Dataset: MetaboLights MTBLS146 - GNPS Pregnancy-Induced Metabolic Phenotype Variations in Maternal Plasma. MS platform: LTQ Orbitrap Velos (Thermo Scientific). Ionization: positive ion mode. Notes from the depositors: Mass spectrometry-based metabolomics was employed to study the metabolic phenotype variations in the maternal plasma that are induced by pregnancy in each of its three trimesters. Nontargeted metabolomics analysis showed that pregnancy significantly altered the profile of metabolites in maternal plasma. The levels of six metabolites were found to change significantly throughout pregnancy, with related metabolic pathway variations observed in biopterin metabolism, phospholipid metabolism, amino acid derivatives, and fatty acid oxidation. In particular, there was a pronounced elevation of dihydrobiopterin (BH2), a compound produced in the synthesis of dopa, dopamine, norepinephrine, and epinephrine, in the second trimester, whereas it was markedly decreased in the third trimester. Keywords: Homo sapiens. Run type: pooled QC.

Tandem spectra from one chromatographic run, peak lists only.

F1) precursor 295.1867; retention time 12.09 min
top (over 50%): 183.0505, 232.8874. high (20 to 50%): 263.1789. mid (5 to 20%): 219.0640, 223.0383, 245.1893, 251.1665, 264.1936, 265.1801, 267.2437, 280.2340. low (up to 5%): 238.1801, 253.2392, 259.1754.

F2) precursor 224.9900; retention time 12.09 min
top (over 50%): 196.9767. high (20 to 50%): 181.0137. mid (5 to 20%): 167.0097, 168.1414, 194.9710, 209.0069. low (up to 5%): 193.0336, 197.8918, 207.1010, 210.1660.

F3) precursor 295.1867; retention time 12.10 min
top (over 50%): 183.1585, 232.9449. high (20 to 50%): 263.2977, 277.2838. mid (5 to 20%): 249.2501, 251.0266, 259.1685, 265.1607. low (up to 5%): 223.1229, 225.1485, 239.2292, 262.3218, 264.1302, 279.3466.

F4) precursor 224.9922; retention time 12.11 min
top (over 50%): 197.0019. high (20 to 50%): 180.9979, 195.0020. mid (5 to 20%): 167.1419, 168.1892, 209.0524. low (up to 5%): 165.0766, 193.1580, 197.9521, 207.2359.

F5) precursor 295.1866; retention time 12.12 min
top (over 50%): 183.0699. high (20 to 50%): 232.9226. mid (5 to 20%): 262.3241, 263.2816, 265.1672, 277.3123. low (up to 5%): 171.1999, 179.0714, 221.2640, 222.9833, 225.2339, 251.1999, 254.2802, 264.1988.

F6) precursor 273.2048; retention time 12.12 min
top (over 50%): 143.0674, 161.0735. mid (5 to 20%): 129.0963, 241.1962. low (up to 5%): 111.0715.

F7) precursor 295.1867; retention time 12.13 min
top (over 50%): 183.0750. high (20 to 50%): 232.8055. mid (5 to 20%): 263.2878. low (up to 5%): 157.1912, 171.0739, 239.2644, 250.8318, 265.2522, 279.2943, 281.1893.

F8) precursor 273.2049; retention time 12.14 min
top (over 50%): 143.0818, 161.0527. mid (5 to 20%): 129.1319, 241.1686. low (up to 5%): 111.0348.

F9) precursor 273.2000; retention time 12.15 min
top (over 50%): 143.0739, 161.0595. mid (5 to 20%): 129.0989, 241.1451. low (up to 5%): 111.0673.

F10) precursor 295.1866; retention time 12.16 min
top (over 50%): 183.0104. mid (5 to 20%): 232.9519, 265.1749, 277.3099. low (up to 5%): 250.2932, 253.2485, 266.2147.

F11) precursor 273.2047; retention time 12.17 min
top (over 50%): 143.0666, 161.0743. mid (5 to 20%): 129.0909, 241.1336. low (up to 5%): 111.1521.

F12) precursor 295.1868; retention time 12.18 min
top (over 50%): 183.0204. high (20 to 50%): 277.2689. mid (5 to 20%): 232.9483, 263.2419. low (up to 5%): 181.1466, 245.2245, 251.1136, 252.2401, 265.1156, 279.1501, 286.7574.

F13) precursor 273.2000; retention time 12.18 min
top (over 50%): 143.1005, 161.0854. mid (5 to 20%): 129.1689, 241.1783. low (up to 5%): 111.1354.

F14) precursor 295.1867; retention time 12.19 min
top (over 50%): 183.0154. high (20 to 50%): 232.9525. mid (5 to 20%): 245.2846, 263.3296. low (up to 5%): 155.0712, 193.1641, 234.0318, 237.2583, 238.3020, 239.1495, 250.9478, 264.2570, 265.0367, 267.1721.

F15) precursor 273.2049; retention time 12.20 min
top (over 50%): 143.0480, 161.1018. mid (5 to 20%): 129.0893, 241.1205. low (up to 5%): 111.1183.

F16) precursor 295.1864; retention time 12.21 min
top (over 50%): 183.0482. high (20 to 50%): 233.0084. mid (5 to 20%): 263.3130, 267.3203. low (up to 5%): 138.0375, 179.1664, 217.0571, 233.9586, 250.2775, 258.9782, 265.2687, 278.3091, 280.2202, 286.6861.

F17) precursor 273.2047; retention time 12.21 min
top (over 50%): 143.0632, 161.0663. mid (5 to 20%): 241.2084. low (up to 5%): 111.0564, 230.2677, 263.8478.

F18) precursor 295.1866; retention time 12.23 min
top (over 50%): 183.0458, 232.8908. high (20 to 50%): 265.2706, 277.3162. mid (5 to 20%): 233.9858, 250.8288, 280.0793. low (up to 5%): 199.2434, 218.8138, 223.1964, 225.1008, 227.0947, 262.2357, 268.2932.

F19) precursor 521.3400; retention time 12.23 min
top (over 50%): 502.5248, 503.3534. low (up to 5%): 185.1923, 504.2254.

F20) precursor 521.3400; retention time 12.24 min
top (over 50%): 503.4891. low (up to 5%): 185.1725, 258.2221, 504.2579.

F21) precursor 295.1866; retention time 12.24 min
top (over 50%): 183.0713, 232.8817. high (20 to 50%): 263.2908, 277.2423. mid (5 to 20%): 218.8978, 237.2253, 238.1667, 245.3036, 251.1904, 253.1816, 264.2161, 265.1419, 267.2647, 278.2412.

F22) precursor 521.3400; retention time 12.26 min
top (over 50%): 502.7025. high (20 to 50%): 503.5172. low (up to 5%): 185.1854, 504.2393.

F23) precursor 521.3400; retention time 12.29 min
top (over 50%): 502.6744. high (20 to 50%): 503.3925. low (up to 5%): 185.1364, 461.3940.

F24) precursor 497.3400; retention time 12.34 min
top (over 50%): 478.4812, 479.4274. low (up to 5%): 185.1841, 480.2243.

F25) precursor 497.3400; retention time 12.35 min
top (over 50%): 479.5061. low (up to 5%): 258.3147, 480.4087.

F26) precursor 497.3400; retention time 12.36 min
top (over 50%): 478.7016, 479.5244. low (up to 5%): 185.1214.

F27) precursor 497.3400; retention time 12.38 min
top (over 50%): 479.4104. mid (5 to 20%): 185.0943. low (up to 5%): 258.2249.

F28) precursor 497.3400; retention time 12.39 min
top (over 50%): 478.6658. high (20 to 50%): 184.1384, 479.4494. low (up to 5%): 185.1147.

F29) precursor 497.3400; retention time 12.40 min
top (over 50%): 478.6714. high (20 to 50%): 184.1197, 479.4381. low (up to 5%): 185.0990.

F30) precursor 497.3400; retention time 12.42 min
top (over 50%): 184.1223, 479.4111. mid (5 to 20%): 185.1023. low (up to 5%): 480.0977.
